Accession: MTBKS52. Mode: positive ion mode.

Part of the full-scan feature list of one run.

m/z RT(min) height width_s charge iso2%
563.145 3.60 4.8e1 3 - -
681.073 3.60 2.2e1 4 - -
635.074 3.60 2.2e1 4 1 -
694.070 3.60 1.4e1 3 - -
130.155 3.62 1.0e1 4 - -
111.985 3.62 9.4e0 10 - -
186.959 3.64 2.1e1 5 - -
468.034 3.64 6.1e0 5 - -
117.940 3.64 6.1e0 5 - -
111.021 3.64 2.6e1 26 - -
139.984 3.64 9.1e0 4 - -
128.955 3.65 3.7e1 13 - -
155.004 3.65 3.2e1 6 - -
467.118 3.67 2.7e1 4 - -
111.019 3.67 2.5e1 8 - -
100.506 3.70 9.1e0 5 - -
359.230 3.70 8.1e0 3 - -
129.953 3.70 6.1e0 4 - -
102.014 3.70 6.1e0 6 - -
145.932 3.71 1.0e1 4 - -
743.211 3.72 3.1e1 4 - -
182.982 3.72 1.5e1 5 - -
406.174 3.74 4.1e1 3 - -
158.005 3.74 1.7e1 7 - -
169.990 3.74 5.2e0 7 - -
112.021 3.75 1.0e1 15 - -
130.970 3.76 2.9e1 4 - -
407.183 3.76 1.7e1 9 - -
115.972 3.76 1.3e1 6 - -
452.175 3.77 2.2e1 4 - -
634.579 3.78 2.0e1 4 - -
636.081 3.79 2.5e1 4 - -
682.082 3.80 2.0e1 3 - -
603.138 3.81 4.3e1 7 - -
338.551 3.81 3.5e1 3 - -
924.642 3.81 2.2e1 3 - -
629.135 3.81 1.8e1 4 - -
609.620 3.81 1.7e1 4 - -
461.108 3.81 1.1e1 3 - -
207.077 3.81 6.0e0 5 - -
102.092 3.81 2.1e1 12 - -
158.000 3.81 1.5e1 4 - -
358.560 3.81 1.4e1 2 - -
201.009 3.82 1.1e1 3 - -
155.004 3.83 2.3e1 6 - -
159.973 3.84 9.1e0 7 - -
130.974 3.85 2.2e1 4 - -
581.931 3.85 1.5e1 4 - -
185.985 3.85 8.1e0 3 - -
574.055 3.86 6.0e0 4 - -
302.212 3.86 1.7e1 2 - -
114.976 3.86 1.0e1 4 - -
580.423 3.86 6.1e0 4 - -
1199.227 3.87 1.7e1 5 - -
1145.289 3.88 3.6e1 3 - -
1183.243 3.88 2.0e1 4 - -
592.624 3.88 1.4e1 3 - -
626.565 3.88 7.1e0 3 - -
569.217 3.89 1.4e1 3 - -
450.109 3.92 2.8e1 5 - -
333.041 3.92 1.8e1 3 - -
169.980 3.92 7.1e0 12 - -
407.166 3.92 7.1e0 2 - -
665.588 3.92 6.1e0 4 - -
130.968 3.97 3.4e1 8 - -
339.108 3.97 8.1e0 3 - -
422.164 3.97 4.5e1 4 - -
139.971 3.97 7.1e0 5 - -
185.987 3.98 1.4e1 7 - -
640.286 3.98 1.3e1 3 - -
111.020 3.99 2.9e1 9 - -
112.018 3.99 1.2e1 4 - -
337.064 4.00 4.5e1 6 - -
130.013 4.01 7.1e0 6 - -
610.267 4.02 3.7e1 3 - -
209.163 4.03 3.8e1 4 - -
102.091 4.03 1.9e1 8 - -
100.510 4.03 1.0e1 7 - -
110.019 4.03 1.1e1 6 - -
100.514 4.03 6.1e0 4 - -
1151.307 4.05 3.2e1 2 - -
593.119 4.05 3.0e1 2 - -
310.042 4.05 2.0e1 2 - -
660.088 4.05 1.6e1 3 - -
727.218 4.08 4.8e1 4 - -
435.022 4.08 1.5e1 4 - -
1294.193 4.08 3.2e1 2 - -
481.989 4.09 2.4e1 3 - -
610.265 4.10 4.6e1 6 - -
128.953 4.10 2.5e1 5 - -
151.040 4.12 4.8e1 5 - -
432.103 4.12 8.0e0 2 - -
757.219 4.13 2.4e1 3 - -
691.667 4.14 1.4e1 4 - -
111.989 4.14 9.8e0 4 - -
112.964 4.14 8.6e0 4 - -
115.972 4.14 1.0e1 2 - -
619.078 4.15 4.5e1 5 - -
611.179 4.15 4.1e1 4 - -
567.400 4.15 2.3e1 4 - -
1184.251 4.15 1.8e1 4 - -
564.681 4.15 1.3e1 4 - -
956.130 4.15 1.0e1 5 - -
1129.333 4.16 3.0e1 4 - -
102.092 4.16 2.4e1 4 - -
186.962 4.16 2.2e1 5 - -
618.577 4.16 2.0e1 3 - -
112.018 4.16 1.3e1 9 - -
592.108 4.17 4.5e1 4 - -
593.120 4.17 2.7e1 4 - -
664.076 4.18 3.9e1 5 - -
130.970 4.18 3.6e1 11 - -
551.127 4.18 1.6e1 5 - -
100.513 4.18 9.1e0 2 - -
143.960 4.19 9.1e0 7 - -
611.168 4.19 3.5e1 6 - -
159.107 4.19 2.9e1 2 - -
128.954 4.20 3.5e1 5 - -
112.960 4.20 9.1e0 7 - -
111.982 4.22 9.2e0 4 - -
159.964 4.22 6.5e0 3 - -
186.958 4.23 2.7e1 8 - -
158.005 4.24 2.3e1 7 - -
128.951 4.26 2.3e1 3 - -
168.063 4.26 1.0e1 3 - -
185.985 4.27 1.0e1 4 - -
100.512 4.27 1.0e1 4 - -
130.012 4.27 8.3e0 3 - -
617.148 4.28 4.8e1 4 - -
651.091 4.28 3.0e1 3 - -
487.033 4.29 9.1e0 3 - -
618.164 4.30 2.2e1 4 - -
636.260 4.30 1.5e1 3 - -
595.770 4.30 1.4e1 4 - -
112.024 4.30 1.0e1 3 - -
279.176 4.31 2.9e1 3 - -
128.955 4.32 3.6e1 3 - -
111.020 4.32 3.0e1 9 - -
110.020 4.32 1.6e1 9 - -
100.508 4.35 1.4e1 5 - -
401.162 4.35 9.1e0 3 - -
130.970 4.36 4.0e1 11 - -
145.934 4.36 5.8e0 4 - -
102.093 4.37 2.4e1 9 - -
105.036 4.38 2.9e1 3 - -
755.197 4.39 3.6e1 3 - -
536.233 4.39 3.0e1 4 - -
611.155 4.39 2.5e1 6 - -
337.059 4.39 2.3e1 3 - -
799.163 4.40 1.1e1 3 - -
156.973 4.40 7.1e0 4 - -
840.131 4.41 4.1e1 3 - -
664.086 4.41 3.2e1 3 - -
772.209 4.41 1.4e1 3 - -
792.230 4.41 1.4e1 4 - -
177.064 4.41 1.3e1 6 - -
185.983 4.41 1.0e1 4 - -
819.210 4.42 4.1e1 3 - -
1303.274 4.42 3.3e1 3 - -
559.060 4.42 1.9e1 4 - -
843.114 4.42 1.2e1 4 - -
219.108 4.43 3.4e1 3 - -
724.112 4.43 8.1e0 2 - -
518.210 4.45 1.2e1 5 - -
116.977 4.46 6.1e0 4 - -
158.002 4.46 1.6e1 3 - -
339.075 4.46 1.4e1 3 - -
130.013 4.46 8.1e0 5 - -
579.173 4.47 3.7e1 4 - -
130.969 4.47 3.7e1 4 - -
581.191 4.48 1.4e1 6 - -
475.247 4.48 1.3e1 3 - -
736.768 4.49 2.1e1 3 - -
111.981 4.49 1.2e1 4 - -
140.959 4.49 6.1e0 6 - -
737.090 4.50 2.3e1 4 - -
114.972 4.50 1.0e1 6 - -
801.229 4.51 3.6e1 3 - -
685.155 4.52 4.1e1 4 - -
715.134 4.52 3.6e1 3 - -
115.966 4.52 1.2e1 12 - -
159.971 4.52 9.5e0 6 - -
565.158 4.53 3.4e1 4 1 -
185.990 4.53 1.3e1 9 - -
111.986 4.53 1.3e1 14 - -
130.006 4.53 7.1e0 3 - -
110.024 4.56 1.0e1 3 - -
241.887 4.56 6.3e0 4 - -
611.161 4.57 2.4e1 7 - -
130.970 4.57 4.9e1 10 - -
758.223 4.58 3.5e1 4 - -
186.961 4.59 2.6e1 6 - -
158.005 4.59 1.3e1 3 - -
756.329 4.59 1.0e1 4 - -
461.767 4.60 2.2e1 4 - -
581.140 4.62 1.7e1 3 - -
155.001 4.63 2.6e1 11 - -
370.249 4.63 2.1e1 3 - -
139.965 4.63 8.4e0 6 - -
233.085 4.63 2.1e1 3 - -
